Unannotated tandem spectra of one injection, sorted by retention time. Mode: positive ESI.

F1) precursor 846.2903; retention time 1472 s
mz = [147.0656, 149.0448, 167.0556, 184.0732, 185.0771, 207.0321, 209.0130, 221.0844, 225.0428, 239.0948, 281.0508, 285.0090, 295.1028, 299.0615, 355.0692, 369.1217]
intensity = [0.091, 0.502, 0.083, 0.721, 0.083, 0.142, 0.061, 1.000, 0.707, 0.397, 0.323, 0.035, 0.239, 0.390, 0.109, 0.074]

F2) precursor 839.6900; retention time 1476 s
mz = [146.9818, 634.6500, 655.6171, 656.6295, 779.6098, 780.6233, 839.6968]
intensity = [0.226, 0.063, 0.084, 1.000, 0.034, 0.660, 0.059]

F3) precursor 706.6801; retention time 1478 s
mz = [337.3171, 367.3046, 421.3831, 453.3033, 454.2354, 455.3792, 574.7452, 579.3743, 580.3956, 581.4922, 605.2580, 609.5860, 630.7946, 646.7646, 647.6929, 648.6928, 649.7161, 671.6774, 688.7484, 689.6590]
intensity = [0.105, 0.031, 0.034, 0.051, 0.095, 0.032, 0.063, 0.225, 1.000, 0.138, 0.046, 0.101, 0.190, 0.065, 0.060, 0.533, 0.038, 0.033, 0.319, 0.163]

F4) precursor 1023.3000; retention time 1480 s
mz = [309.9641, 587.6619, 611.3835, 655.4788, 678.6061, 707.6810, 726.4025, 740.7064, 757.8333, 789.7564, 807.7573, 823.7426, 837.7846, 838.5267, 841.8654, 849.7324, 850.5115, 870.2363, 880.7789, 881.7908, 887.7156, 899.6694, 904.7782, 927.6025, 938.5370, 941.5779, 946.5586, 950.8572, 963.8076, 964.7903, 965.6762, 987.7672, 992.9048, 1005.0785, 1005.8282, 1006.8198]
intensity = [0.156, 0.244, 0.214, 0.332, 0.512, 0.346, 0.218, 0.173, 0.186, 0.365, 0.247, 0.200, 0.259, 0.316, 0.418, 0.261, 0.275, 0.232, 0.444, 0.562, 0.191, 0.237, 0.327, 0.275, 0.564, 0.333, 0.164, 0.243, 1.000, 0.309, 0.274, 0.392, 0.445, 0.283, 0.821, 0.335]

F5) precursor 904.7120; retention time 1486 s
mz = [184.0384, 575.5690, 594.6204, 613.5895, 625.5394, 721.8378, 819.5646, 822.7856, 836.6474, 843.6719, 844.7174, 845.7346, 846.8228, 853.8690, 869.8957, 887.0312]
intensity = [1.000, 0.050, 0.100, 0.044, 0.034, 0.043, 0.054, 0.058, 0.073, 0.051, 0.495, 0.399, 0.050, 0.106, 0.125, 0.067]

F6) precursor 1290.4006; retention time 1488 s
mz = [652.4448, 676.3665, 838.0228, 896.7256, 907.9688, 926.6605, 941.2653, 1007.8785, 1014.9581, 1025.6277, 1103.1494, 1119.8842, 1121.5803, 1151.5664, 1152.6737, 1216.8682, 1230.2274, 1231.0934, 1231.9519, 1232.8817, 1245.9595, 1248.7769, 1254.8436, 1273.4303, 1275.0631]
intensity = [0.354, 0.405, 0.422, 0.245, 0.500, 0.187, 0.216, 0.352, 0.315, 1.000, 0.328, 0.304, 0.152, 0.941, 0.433, 0.673, 0.398, 0.873, 0.676, 0.665, 0.228, 0.173, 0.522, 0.301, 0.562]

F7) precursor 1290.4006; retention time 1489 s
mz = [708.5852, 827.5011, 854.1115, 914.8471, 949.4678, 1005.3594, 1007.7267, 1109.1963, 1118.1960, 1147.9266, 1151.1572, 1173.0970, 1175.1516, 1178.7689, 1189.6030, 1202.9343, 1203.6219, 1204.8907, 1212.7639, 1230.1166, 1238.5952, 1240.2355, 1242.0985, 1242.7563, 1244.8574, 1248.8174, 1252.3489]
intensity = [0.128, 0.617, 0.540, 0.344, 0.247, 0.369, 0.506, 0.422, 0.147, 0.404, 0.525, 0.197, 0.491, 0.392, 0.365, 0.486, 0.435, 0.841, 0.422, 0.971, 0.502, 0.434, 0.143, 0.678, 1.000, 0.880, 0.242]

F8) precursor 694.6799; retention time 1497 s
mz = [228.2386, 297.3123, 309.3845, 311.3633, 314.2984, 370.4267, 397.4819, 437.4435, 443.1438, 450.3945, 475.3807, 506.5541, 526.5580, 537.8687, 552.0170, 570.7319, 609.2495, 610.5360, 613.3853, 618.6689, 633.7964, 634.5064, 635.4433, 636.7510, 638.3138, 638.9730, 650.5391, 670.3854, 676.8237, 677.6941]
intensity = [0.035, 0.034, 0.048, 0.207, 0.053, 0.046, 0.033, 0.064, 0.062, 0.031, 0.032, 0.055, 0.033, 0.032, 0.087, 0.054, 0.087, 0.076, 0.079, 0.534, 0.030, 0.052, 0.118, 1.000, 0.066, 0.046, 0.054, 0.038, 0.748, 0.086]

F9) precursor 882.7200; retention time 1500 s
mz = [183.9787, 184.9852, 186.0461, 699.5788, 822.5607, 823.6208, 824.6104, 864.6735]
intensity = [1.000, 0.138, 0.031, 0.050, 0.066, 0.234, 0.071, 0.045]

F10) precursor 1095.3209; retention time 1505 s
mz = [402.3749, 430.2786, 484.5109, 703.5170, 750.7109, 784.9372, 785.6041, 786.5981, 787.7354, 809.7620, 812.0948, 813.6150, 814.6859, 841.7204, 856.7205, 928.7958, 955.5452, 978.0952, 979.8392, 994.1348, 1008.0201, 1010.5765, 1013.4495, 1034.9775, 1035.9116, 1036.8511, 1037.8052, 1075.1392, 1077.2395, 1078.0763]
intensity = [0.170, 0.123, 0.031, 0.106, 0.051, 0.061, 0.357, 0.110, 0.067, 0.044, 0.062, 1.000, 0.376, 0.041, 0.042, 0.055, 0.042, 0.050, 0.055, 0.036, 0.032, 0.105, 0.083, 0.049, 0.152, 0.056, 0.062, 0.082, 0.110, 0.091]

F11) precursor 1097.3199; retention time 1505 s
mz = [308.2940, 385.3347, 465.3126, 665.5950, 736.6666, 771.8533, 773.6992, 789.6030, 808.6113, 809.6222, 814.6147, 815.6545, 854.3174, 869.0619, 954.9044, 971.9135, 979.9202, 982.0441, 984.1017, 1008.6030, 1011.1873, 1011.8077, 1012.9348, 1014.7234, 1015.8630, 1021.6124, 1027.3276, 1038.0220, 1038.7644, 1039.5724, 1052.9359, 1067.7166, 1074.9537, 1075.7750, 1079.0221, 1080.0201]
intensity = [0.413, 0.219, 0.424, 0.246, 0.320, 0.203, 0.222, 0.372, 0.224, 0.263, 0.469, 0.888, 0.306, 0.319, 0.565, 0.241, 0.731, 0.207, 0.321, 0.249, 0.276, 0.372, 0.620, 0.211, 0.414, 0.515, 0.372, 1.000, 0.386, 0.216, 0.259, 0.334, 0.223, 0.635, 0.828, 0.594]

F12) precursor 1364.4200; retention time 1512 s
mz = [584.4265, 734.6898, 752.1022, 754.7047, 837.9103, 839.4004, 843.5502, 867.9008, 888.6249, 1016.9586, 1040.8641, 1044.0419, 1098.5621, 1108.9318, 1134.3905, 1143.0165, 1150.2150, 1161.4358, 1163.5605, 1207.3256, 1237.1270, 1253.0365, 1266.5466, 1276.1677, 1278.6659, 1279.5963, 1287.8418, 1296.9369, 1302.2859, 1303.7520, 1306.1611, 1316.5399, 1320.4077, 1330.0730, 1346.3914, 1347.1849]
intensity = [0.202, 0.211, 0.183, 0.263, 0.109, 0.097, 0.086, 0.120, 0.255, 0.137, 0.302, 0.109, 0.195, 0.120, 0.242, 0.228, 0.292, 0.375, 0.346, 0.234, 0.192, 0.304, 0.223, 0.252, 0.463, 0.409, 0.437, 0.457, 0.498, 0.870, 0.589, 0.866, 0.198, 0.256, 1.000, 0.263]

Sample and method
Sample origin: Homo sapiens
Acquired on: LTQ Velos ETD
Study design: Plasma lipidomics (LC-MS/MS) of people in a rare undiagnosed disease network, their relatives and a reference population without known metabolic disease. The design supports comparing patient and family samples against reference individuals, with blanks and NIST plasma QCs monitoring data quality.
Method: LC-MS/MS lipidomics positive mode
Material: blood plasma
Clinical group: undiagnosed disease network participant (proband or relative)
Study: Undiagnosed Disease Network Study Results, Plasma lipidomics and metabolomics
